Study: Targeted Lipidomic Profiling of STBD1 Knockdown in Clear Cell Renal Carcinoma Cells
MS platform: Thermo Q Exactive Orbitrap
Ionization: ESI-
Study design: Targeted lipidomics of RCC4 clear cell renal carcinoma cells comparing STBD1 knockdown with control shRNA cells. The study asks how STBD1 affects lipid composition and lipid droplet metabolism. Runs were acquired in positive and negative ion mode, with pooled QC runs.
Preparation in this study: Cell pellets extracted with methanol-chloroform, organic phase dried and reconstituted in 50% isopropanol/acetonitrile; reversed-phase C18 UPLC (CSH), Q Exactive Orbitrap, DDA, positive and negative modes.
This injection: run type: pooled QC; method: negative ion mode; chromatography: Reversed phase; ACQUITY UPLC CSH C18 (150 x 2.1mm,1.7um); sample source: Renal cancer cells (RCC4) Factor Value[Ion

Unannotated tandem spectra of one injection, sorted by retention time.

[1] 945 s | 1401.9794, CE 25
Strong [over 20%]: 78.9568	152.9952	253.2166	255.2338	281.2488	391.2255	417.2419	1401.9729
Weak [up to 20%]: 90.0765	125.0067	135.9582	227.2019	363.1926	380.3846	389.2089	437.3649	645.4525	671.4643	673.4845	699.5029	921.5474	1368.9032

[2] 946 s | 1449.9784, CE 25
Strong [over 20%]: 281.2481	417.2409	1449.9569
Weak [up to 20%]: 83.1107	83.9798	152.9957	253.2176	265.7993	291.2855	389.2104	579.2380	857.4578	888.4234	1409.0199

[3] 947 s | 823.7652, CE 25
Strong [over 20%]: 150.9641	159.1950	230.2204	344.2033	536.5052	552.0691	781.4154

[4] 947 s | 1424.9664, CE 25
Strong [over 20%]: 83.9939	281.2482	393.8392	634.5919	1387.2499

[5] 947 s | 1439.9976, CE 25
Strong [over 20%]: 78.9570	152.9956	193.9664	267.2338	279.2336	281.2481	417.2433	624.5005	668.5610	1074.7793	1349.5029	1398.2498

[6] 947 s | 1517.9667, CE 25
Strong [over 20%]: 79.6600	97.4804	177.9398	189.1570	214.2590	253.2177	281.2478	361.4308	680.0654	801.4899	1449.9851

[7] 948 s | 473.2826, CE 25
Strong [over 20%]: 473.2819
Weak [up to 20%]: 197.9734	293.9776	414.7162

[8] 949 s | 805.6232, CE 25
Strong [over 20%]: 580.5719	627.5213	759.6143
Weak [up to 20%]: 226.2220	535.1028	677.5150	734.6490

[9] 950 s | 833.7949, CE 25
Strong [over 20%]: 79.0319	128.9040	242.1964	655.0864

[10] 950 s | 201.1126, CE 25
Strong [over 20%]: 139.1116	201.1128
Weak [up to 20%]: 97.0280	114.9707	143.1065	158.8922	159.8929	183.1022

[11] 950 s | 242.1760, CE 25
Strong [over 20%]: 174.9554	242.1760
Weak [up to 20%]: 77.9287	109.0395	113.0285	180.1774	183.1806	225.1507

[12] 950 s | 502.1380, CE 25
Strong [over 20%]: 97.4784	456.1311
Weak [up to 20%]: 100.9120	137.4346	230.4987	255.8157	280.6510

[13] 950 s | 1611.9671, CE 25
Strong [over 20%]: 80.7719	97.4803	195.1533	325.5262	356.9564	450.7464	580.3745	650.4874	724.8633	857.4612	1087.7258	1346.1096

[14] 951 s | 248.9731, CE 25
Strong [over 20%]: 248.9732
Weak [up to 20%]: 112.9843

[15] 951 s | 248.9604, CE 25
Strong [over 20%]: 112.9844

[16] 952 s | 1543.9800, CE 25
Strong [over 20%]: 82.9586	95.9072	97.4798	97.5059	98.5512	122.2457	281.2486	304.7373	382.0249	399.7776	427.2216	653.7438	1061.8901	1476.0323

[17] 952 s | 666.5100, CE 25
Strong [over 20%]: 78.9572	152.9953	241.2169	288.2910	377.2094	495.7375	666.5120

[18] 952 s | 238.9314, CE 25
Strong [over 20%]: 102.9555	195.1384
Weak [up to 20%]: 86.0122	167.1432	223.0268

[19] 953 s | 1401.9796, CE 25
Strong [over 20%]: 78.9571	152.9951	227.2020	253.2171	255.2331	281.2483	389.2103	391.2249	417.2440
Weak [up to 20%]: 127.0458	127.1695	214.9890	435.2483	536.6490	671.4660	772.6031	892.0516	1344.2111

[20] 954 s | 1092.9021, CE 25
Strong [over 20%]: 255.2329	646.6124
Weak [up to 20%]: 75.0274	101.0227	113.0228	230.0470	263.0197	269.2490	344.2085	365.3409	423.7741	445.1977	477.3037	790.6545	808.6716

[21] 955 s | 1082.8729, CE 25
Strong [over 20%]: 98.1012	151.0601	535.5664	704.5231	894.1284	1073.8062

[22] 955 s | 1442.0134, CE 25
Strong [over 20%]: 99.9961	152.9950	267.2334	268.1579	281.2483	282.2512	402.8508	417.2426	696.8746	1392.7473

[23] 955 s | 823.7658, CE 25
Strong [over 20%]: 97.4761
Weak [up to 20%]: 85.4860	97.4828	100.8515	230.3614	231.8313	399.4655

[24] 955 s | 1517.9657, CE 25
Strong [over 20%]: 88.4972	93.9327	97.4781	101.9534	157.8998	322.3829	330.1373	557.3208

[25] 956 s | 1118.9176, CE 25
Strong [over 20%]: 281.2487
Weak [up to 20%]: 81.0735	89.0224	101.0226	113.0228	157.1669	177.0022	194.8999	222.0344	260.0114	288.7735	295.2641	355.3368	365.3417	390.3759	437.3332	646.6122	659.4901	790.6519	808.6574	825.9420	901.4292

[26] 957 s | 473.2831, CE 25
Strong [over 20%]: 473.2823
Weak [up to 20%]: 274.1191	276.1448	301.7666	301.8071	354.7363	356.9437

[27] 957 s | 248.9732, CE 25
Strong [over 20%]: 248.9731
Weak [up to 20%]: 112.9844

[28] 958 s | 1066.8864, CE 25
Strong [over 20%]: 113.0232	227.2009	255.2333	592.4240	636.1003

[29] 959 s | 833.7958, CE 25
Strong [over 20%]: 229.1951	580.5023	580.5989	580.6752

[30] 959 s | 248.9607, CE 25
Strong [over 20%]: 112.9843

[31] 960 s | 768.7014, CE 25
Strong [over 20%]: 79.5221	535.4342	580.0043

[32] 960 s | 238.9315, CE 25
Strong [over 20%]: 102.9555
Weak [up to 20%]: 112.9842	149.1697	153.8866	168.1313	171.1166	195.1388

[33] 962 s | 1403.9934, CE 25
Strong [over 20%]: 78.9569	152.9949	255.2328	281.2484	391.2234	673.4807
Weak [up to 20%]: 153.8576	163.0193	229.2264	275.9535	353.1921	409.2361	417.2401	729.5145	1000.0349	1067.7904	1258.9963

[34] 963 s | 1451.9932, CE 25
Strong [over 20%]: 128.1603	152.9950	230.2145	279.2324	281.2488	356.3677	411.4943	1409.7141	1451.9738
Weak [up to 20%]: 88.9355

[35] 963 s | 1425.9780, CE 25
Strong [over 20%]: 125.0586	152.9950	168.8935	173.8270	255.2334	281.2484	391.2239	417.2460	591.5889	756.7944	831.4584

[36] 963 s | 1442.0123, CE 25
Strong [over 20%]: 83.9769	152.9943	155.9158	267.2320	281.2487	592.6149

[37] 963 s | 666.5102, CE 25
Strong [over 20%]: 152.9950	241.2175	288.2940	377.2097
Weak [up to 20%]: 204.8498	344.1542

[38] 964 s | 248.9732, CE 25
Strong [over 20%]: 248.9731
Weak [up to 20%]: 112.9844

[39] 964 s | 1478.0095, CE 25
Strong [over 20%]: 152.9950	281.2489	417.2413	857.4699
Weak [up to 20%]: 143.1137	154.0972	300.9542	367.0594	562.7020	969.1560	1196.3094	1477.9958

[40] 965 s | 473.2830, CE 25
Strong [over 20%]: 473.2822
Weak [up to 20%]: 76.9835	80.9684	327.1870

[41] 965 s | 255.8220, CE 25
Strong [over 20%]: 219.8451

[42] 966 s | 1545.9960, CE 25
Strong [over 20%]: 97.4773	140.1341	180.7360	200.8230	213.8624	220.3736	252.9250	281.2487	300.1774	903.9634	1062.8682	1077.8959

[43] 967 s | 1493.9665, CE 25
Strong [over 20%]: 111.8768	360.2346	422.0309	567.8625	1119.8146	1275.9419

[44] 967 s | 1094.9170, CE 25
Strong [over 20%]: 194.8966	255.2335	281.2477	526.8018

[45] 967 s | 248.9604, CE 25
Strong [over 20%]: 112.9843

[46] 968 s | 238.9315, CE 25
Strong [over 20%]: 102.9556
Weak [up to 20%]: 112.9843	195.1388

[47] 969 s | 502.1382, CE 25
Strong [over 20%]: 78.9474	86.0069	106.9606	456.1320

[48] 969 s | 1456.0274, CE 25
Strong [over 20%]: 152.9949	281.2486	417.2419	699.4989
Weak [up to 20%]: 78.9575	279.2314	283.2639	435.2519	1456.0109

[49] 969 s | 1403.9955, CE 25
Strong [over 20%]: 78.9576	152.9948	255.2326	281.2488	391.2268	417.2419	673.4813
Weak [up to 20%]: 84.0427	96.9681	114.0133	235.2791	399.2917	409.2386	435.2510	474.2043	507.7919	520.8659	654.0918	757.3144	1403.9756

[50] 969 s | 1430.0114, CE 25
Strong [over 20%]: 152.9953	255.2329	281.2485	391.2241	417.2416	673.4802
Weak [up to 20%]: 78.9568	240.9086	253.2167	409.2376	435.2518	699.5002	944.9301	1425.4026

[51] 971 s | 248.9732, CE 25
Strong [over 20%]: 248.9731
Weak [up to 20%]: 112.9843
